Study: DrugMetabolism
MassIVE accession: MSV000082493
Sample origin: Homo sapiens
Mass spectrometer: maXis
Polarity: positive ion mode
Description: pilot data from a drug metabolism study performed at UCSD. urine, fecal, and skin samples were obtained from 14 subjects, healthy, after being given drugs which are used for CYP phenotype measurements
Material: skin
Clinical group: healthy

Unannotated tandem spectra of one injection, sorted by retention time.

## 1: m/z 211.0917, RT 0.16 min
strong (>30%): 149.0568
medium (5-30%): 105.0283 150.0603 158.9911 186.9607 187.1477 195.9132 199.0573 209.0640
weak (<5%): 97.0978

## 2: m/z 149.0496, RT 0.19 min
strong (>30%): 128.0160 146.0266
medium (5-30%): 82.0151 84.9551 102.0170 105.0250 105.9574 110.0015 118.0318 122.0115

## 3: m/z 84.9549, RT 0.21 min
strong (>30%): 84.9546
medium (5-30%): 84.0057 84.8992

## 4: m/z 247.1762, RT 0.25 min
strong (>30%): 118.0831 130.0947
medium (5-30%): 112.0835 119.0869 131.0966 140.0648 191.0374 200.0435 247.1761
weak (<5%): 156.0344

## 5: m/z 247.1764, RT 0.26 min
strong (>30%): 118.0830 130.0945 200.0433
medium (5-30%): 112.0830 119.0862 156.0336 165.0403 191.0357 209.0478 247.1745

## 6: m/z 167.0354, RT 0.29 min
strong (>30%): 103.0351 121.0289 167.0360
medium (5-30%): 118.0076 148.0779
weak (<5%): 141.0266 147.0262 155.0030 156.0280 162.0018

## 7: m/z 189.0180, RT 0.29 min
strong (>30%): 189.0169
medium (5-30%): 88.0335 98.9842 99.0393 125.0227 126.0882 142.0887 147.0302 181.0538 187.0294

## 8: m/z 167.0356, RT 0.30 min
strong (>30%): 103.0352 121.0278 167.0363
medium (5-30%): 84.9550 122.0304 147.0329 148.0745 149.0229 157.0417
weak (<5%): 149.0725

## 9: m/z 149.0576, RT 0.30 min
strong (>30%): 149.0570
medium (5-30%): 84.0403 102.0523 105.0320 130.0426
weak (<5%): 77.0535 113.0312 126.0348 130.0731 130.0893

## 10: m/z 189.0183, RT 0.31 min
strong (>30%): 189.0191
medium (5-30%): 125.0156 128.0394 130.0458 142.0884 144.0585 144.1008 157.0153 167.9614 170.0134

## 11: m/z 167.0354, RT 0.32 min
strong (>30%): 103.0344 121.0285 167.0356
medium (5-30%): 148.0751 149.0223
weak (<5%): 102.9570 119.0143 122.0286 143.9933 149.0790

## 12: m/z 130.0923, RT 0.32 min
strong (>30%): 84.0390 112.0828 130.0934
medium (5-30%): 84.0758
weak (<5%): 85.0248 85.0782 96.0359 102.0598 107.0189 113.0850

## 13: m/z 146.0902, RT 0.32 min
strong (>30%): 146.0910
medium (5-30%): 86.0574 111.0403 127.0303 144.0330
weak (<5%): 87.0447 101.0424 126.0185 127.0494 129.0855

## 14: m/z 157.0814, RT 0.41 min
strong (>30%): 157.0817
medium (5-30%): 97.0228 101.0319 106.0097 106.9865 112.0356 120.0431 124.0015 140.0309 153.9518

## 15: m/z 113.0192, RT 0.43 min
strong (>30%): 113.0196
weak (<5%): 108.9548

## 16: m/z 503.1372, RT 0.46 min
strong (>30%): 503.1395
medium (5-30%): 97.0192 158.9697 163.0565 187.0534 241.0540 299.0891 329.0042 356.7116 500.1990

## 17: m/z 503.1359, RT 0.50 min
strong (>30%): 503.1402
medium (5-30%): 169.0957 202.1409 283.1142 299.0787 337.0989 341.0382 341.0846 342.0891 388.0562

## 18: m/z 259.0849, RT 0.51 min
strong (>30%): 173.0121 191.0194
medium (5-30%): 127.0520 127.0693 131.0408 154.9984 160.0322 194.0333 196.0925 209.0293

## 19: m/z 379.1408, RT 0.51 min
strong (>30%): 275.0577 293.0661
medium (5-30%): 188.9837 194.0226 206.9933 257.0457 273.0648 291.0727 294.0687 295.0699

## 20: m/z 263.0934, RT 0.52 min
strong (>30%): 159.0078 177.0194 246.1297
medium (5-30%): 128.9974 147.0062 168.0723 176.0106 178.0210 194.0220 195.0362

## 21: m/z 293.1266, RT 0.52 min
strong (>30%): 207.0529
medium (5-30%): 189.0420 208.0555 225.0655
weak (<5%): 132.0651 143.0348 160.0539 161.0538 171.0307 190.0410

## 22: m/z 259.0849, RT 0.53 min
strong (>30%): 173.0098 191.0213 259.0830
medium (5-30%): 100.1077 145.0131 155.0026 192.0180 209.0303 209.1021 228.0556

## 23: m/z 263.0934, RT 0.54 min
strong (>30%): 159.0070 177.0193
medium (5-30%): 141.0894 148.0082 176.0131 195.0327 218.1395 245.0792 246.1339 263.0941

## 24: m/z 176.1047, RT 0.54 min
strong (>30%): 105.0342 114.0405 133.0673 142.0731
medium (5-30%): 86.9688 96.0299 99.0322 138.9965 143.0323 161.0463

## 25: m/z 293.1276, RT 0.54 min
strong (>30%): 207.0536
medium (5-30%): 189.0428 208.0544 225.0634
weak (<5%): 160.0594 161.0443 188.0477 190.0474 205.0372 293.1277

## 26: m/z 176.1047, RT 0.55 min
strong (>30%): 105.0348 114.0411 133.0683 142.0726
medium (5-30%): 104.9821 108.0384 124.0626 161.0436
weak (<5%): 96.0288 115.0521

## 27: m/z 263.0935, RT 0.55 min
strong (>30%): 159.0084 177.0179
medium (5-30%): 128.9975 147.0050 165.9902 168.0530 176.0060 245.0786 246.1263 263.0899

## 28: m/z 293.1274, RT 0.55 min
strong (>30%): 189.0422 207.0525
medium (5-30%): 160.0565 208.0562 225.0636
weak (<5%): 179.0579

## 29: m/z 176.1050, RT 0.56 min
strong (>30%): 133.0673 142.0721
medium (5-30%): 105.0343 114.0398 124.0618 143.0343 161.0478 176.1080
weak (<5%): 86.9710 108.0432

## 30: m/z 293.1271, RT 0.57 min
strong (>30%): 189.0418 207.0531
medium (5-30%): 208.0585 225.0608
weak (<5%): 114.9640 160.0587 161.0522 190.0776 230.0643 293.1308
